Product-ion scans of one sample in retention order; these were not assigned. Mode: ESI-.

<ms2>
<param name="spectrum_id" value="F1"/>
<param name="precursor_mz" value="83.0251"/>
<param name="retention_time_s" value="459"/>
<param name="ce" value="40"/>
<mz>70.1010 83.0251</mz>
<rel_int>51 1000</rel_int>
</ms2>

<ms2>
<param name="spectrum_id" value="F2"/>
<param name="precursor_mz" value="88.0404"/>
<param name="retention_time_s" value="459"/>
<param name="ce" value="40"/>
<mz>54.6187 82.7792 88.0404</mz>
<rel_int>22 26 1000</rel_int>
</ms2>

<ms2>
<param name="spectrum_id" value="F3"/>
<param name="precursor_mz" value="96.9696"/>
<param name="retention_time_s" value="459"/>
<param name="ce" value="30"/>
<mz>78.9591 96.9699</mz>
<rel_int>1000 580</rel_int>
</ms2>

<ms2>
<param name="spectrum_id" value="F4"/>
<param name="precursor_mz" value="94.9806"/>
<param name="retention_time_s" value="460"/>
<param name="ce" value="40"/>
<mz>65.0148 68.0144 76.9700 94.9806</mz>
<rel_int>66 127 1000 880</rel_int>
</ms2>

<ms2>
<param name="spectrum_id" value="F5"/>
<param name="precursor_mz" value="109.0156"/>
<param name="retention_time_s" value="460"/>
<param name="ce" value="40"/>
<mz>67.0305 109.0157</mz>
<rel_int>127 1000</rel_int>
</ms2>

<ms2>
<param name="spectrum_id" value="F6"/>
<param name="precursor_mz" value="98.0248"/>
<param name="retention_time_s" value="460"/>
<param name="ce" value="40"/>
<mz>52.9422 53.0786 60.2289 71.6281 73.6770 98.0247</mz>
<rel_int>74 71 84 81 77 1000</rel_int>
</ms2>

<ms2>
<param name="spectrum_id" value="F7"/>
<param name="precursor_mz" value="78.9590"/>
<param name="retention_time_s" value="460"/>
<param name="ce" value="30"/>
<mz>64.6213 78.9591</mz>
<rel_int>17 1000</rel_int>
</ms2>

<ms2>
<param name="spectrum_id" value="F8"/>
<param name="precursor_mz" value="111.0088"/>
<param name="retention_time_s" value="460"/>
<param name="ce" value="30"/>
<mz>67.0191 68.0255 111.0090</mz>
<rel_int>186 271 1000</rel_int>
</ms2>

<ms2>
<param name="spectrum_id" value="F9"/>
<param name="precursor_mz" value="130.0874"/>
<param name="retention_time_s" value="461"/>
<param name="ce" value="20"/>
<mz>61.9885 122.0199 130.0876</mz>
<rel_int>20 18 1000</rel_int>
</ms2>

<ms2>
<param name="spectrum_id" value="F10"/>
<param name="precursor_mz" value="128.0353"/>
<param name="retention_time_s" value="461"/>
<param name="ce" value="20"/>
<mz>99.9944 128.0354</mz>
<rel_int>55 1000</rel_int>
</ms2>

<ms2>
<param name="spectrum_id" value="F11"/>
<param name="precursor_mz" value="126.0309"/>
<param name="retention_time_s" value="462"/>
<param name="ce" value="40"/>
<mz>87.9169 126.0312</mz>
<rel_int>219 1000</rel_int>
</ms2>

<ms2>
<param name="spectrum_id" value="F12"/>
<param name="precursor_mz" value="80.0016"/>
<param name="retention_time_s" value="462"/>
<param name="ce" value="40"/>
<mz>63.1896 80.0017</mz>
<rel_int>27 1000</rel_int>
</ms2>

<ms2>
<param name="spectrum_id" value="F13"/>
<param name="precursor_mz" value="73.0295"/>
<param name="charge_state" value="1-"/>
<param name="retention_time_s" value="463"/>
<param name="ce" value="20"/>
<mz>51.1591 57.9933</mz>
<rel_int>686 1000</rel_int>
</ms2>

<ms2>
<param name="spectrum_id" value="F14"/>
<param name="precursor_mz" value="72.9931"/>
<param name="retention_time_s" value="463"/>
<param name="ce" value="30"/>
<mz>68.7112 72.9932</mz>
<rel_int>70 1000</rel_int>
</ms2>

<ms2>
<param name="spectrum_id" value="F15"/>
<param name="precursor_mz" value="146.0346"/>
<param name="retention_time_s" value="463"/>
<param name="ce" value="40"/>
<mz>61.9884 66.0098 118.0163 119.0241 146.0367</mz>
<rel_int>1000 313 68 98 261</rel_int>
</ms2>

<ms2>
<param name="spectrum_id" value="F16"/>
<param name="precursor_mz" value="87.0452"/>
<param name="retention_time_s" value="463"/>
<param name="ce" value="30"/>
<mz>52.4810 72.4092 87.0453</mz>
<rel_int>323 387 1000</rel_int>
</ms2>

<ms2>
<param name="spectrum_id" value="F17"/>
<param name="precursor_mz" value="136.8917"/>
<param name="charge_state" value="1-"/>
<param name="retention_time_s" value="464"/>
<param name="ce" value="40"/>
<mz>65.9986 78.9592 93.0349 99.9263 136.8917</mz>
<rel_int>45 81 53 52 1000</rel_int>
</ms2>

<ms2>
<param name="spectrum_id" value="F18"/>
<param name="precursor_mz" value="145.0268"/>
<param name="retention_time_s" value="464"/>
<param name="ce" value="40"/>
<mz>61.9883 66.0099 97.0771 117.0203 145.0269</mz>
<rel_int>81 179 89 45 1000</rel_int>
</ms2>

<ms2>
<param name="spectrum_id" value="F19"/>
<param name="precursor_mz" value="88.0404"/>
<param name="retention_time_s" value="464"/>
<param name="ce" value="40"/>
<mz>54.7619 56.5498 75.3731 88.0404</mz>
<rel_int>24 22 24 1000</rel_int>
</ms2>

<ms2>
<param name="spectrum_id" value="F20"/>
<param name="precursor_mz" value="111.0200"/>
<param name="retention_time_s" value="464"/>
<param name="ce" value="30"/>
<mz>67.0194 68.0255 111.0203</mz>
<rel_int>205 130 1000</rel_int>
</ms2>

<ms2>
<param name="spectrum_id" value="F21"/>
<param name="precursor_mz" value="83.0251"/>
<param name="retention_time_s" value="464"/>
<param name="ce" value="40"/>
<mz>56.2310 83.0252</mz>
<rel_int>51 1000</rel_int>
</ms2>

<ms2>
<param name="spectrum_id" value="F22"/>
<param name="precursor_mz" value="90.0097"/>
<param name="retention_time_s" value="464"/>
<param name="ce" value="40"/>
<mz>51.1318 57.6247 73.6285 90.0097</mz>
<rel_int>65 64 58 1000</rel_int>
</ms2>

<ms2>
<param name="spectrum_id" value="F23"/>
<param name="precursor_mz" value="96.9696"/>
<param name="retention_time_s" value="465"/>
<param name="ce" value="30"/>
<mz>78.9591 96.9699</mz>
<rel_int>1000 539</rel_int>
</ms2>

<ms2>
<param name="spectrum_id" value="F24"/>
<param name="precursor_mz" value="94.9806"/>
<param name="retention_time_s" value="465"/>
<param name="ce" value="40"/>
<mz>59.9842 68.0143 76.9701 94.9807</mz>
<rel_int>62 103 1000 646</rel_int>
</ms2>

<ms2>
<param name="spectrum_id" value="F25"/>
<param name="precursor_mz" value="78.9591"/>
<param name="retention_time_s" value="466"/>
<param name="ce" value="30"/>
<mz>62.3815 63.8013 65.4271 78.9591</mz>
<rel_int>21 20 19 1000</rel_int>
</ms2>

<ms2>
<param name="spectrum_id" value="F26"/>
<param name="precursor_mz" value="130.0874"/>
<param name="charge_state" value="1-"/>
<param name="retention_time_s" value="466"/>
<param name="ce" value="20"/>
<mz>104.0171 130.0874</mz>
<rel_int>15 1000</rel_int>
</ms2>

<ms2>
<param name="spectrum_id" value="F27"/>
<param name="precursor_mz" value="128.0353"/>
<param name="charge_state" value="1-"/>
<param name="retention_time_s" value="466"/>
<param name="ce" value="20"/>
<mz>96.9200 99.9941 128.0355</mz>
<rel_int>31 63 1000</rel_int>
</ms2>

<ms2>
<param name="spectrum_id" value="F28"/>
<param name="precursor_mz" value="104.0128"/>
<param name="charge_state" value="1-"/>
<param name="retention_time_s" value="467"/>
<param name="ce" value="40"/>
<mz>54.2858 55.7016 56.6927 61.5516 71.2325 79.6986 104.0130</mz>
<rel_int>61 54 63 56 56 56 1000</rel_int>
</ms2>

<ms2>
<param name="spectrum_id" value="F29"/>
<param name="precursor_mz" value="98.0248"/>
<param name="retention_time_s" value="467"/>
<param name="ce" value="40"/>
<mz>52.5401 74.5153 78.2381 88.7996 98.0248</mz>
<rel_int>89 78 118 82 1000</rel_int>
</ms2>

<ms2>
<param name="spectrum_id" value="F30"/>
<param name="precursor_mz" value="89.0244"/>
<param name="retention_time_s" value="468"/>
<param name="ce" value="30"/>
<mz>60.9931 87.1962 89.0244</mz>
<rel_int>32 22 1000</rel_int>
</ms2>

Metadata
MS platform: Thermo Orbitrap Exploris 120
Sample: run type: pooled QC; material: Tumor cells; chromatography: HILIC; Atlantis Premier BEH Z-HILIC Column (2.1 × 100 mm, 1.7 μm)
Study: Metabolic Flux Analysis of Glycolysis and the Pentose Phosphate Pathway Using U-¹³C-Glucose Stable Isotope Tracing in Wild-type and sgTIGAR HT-29 Cl.16E Cells
Repository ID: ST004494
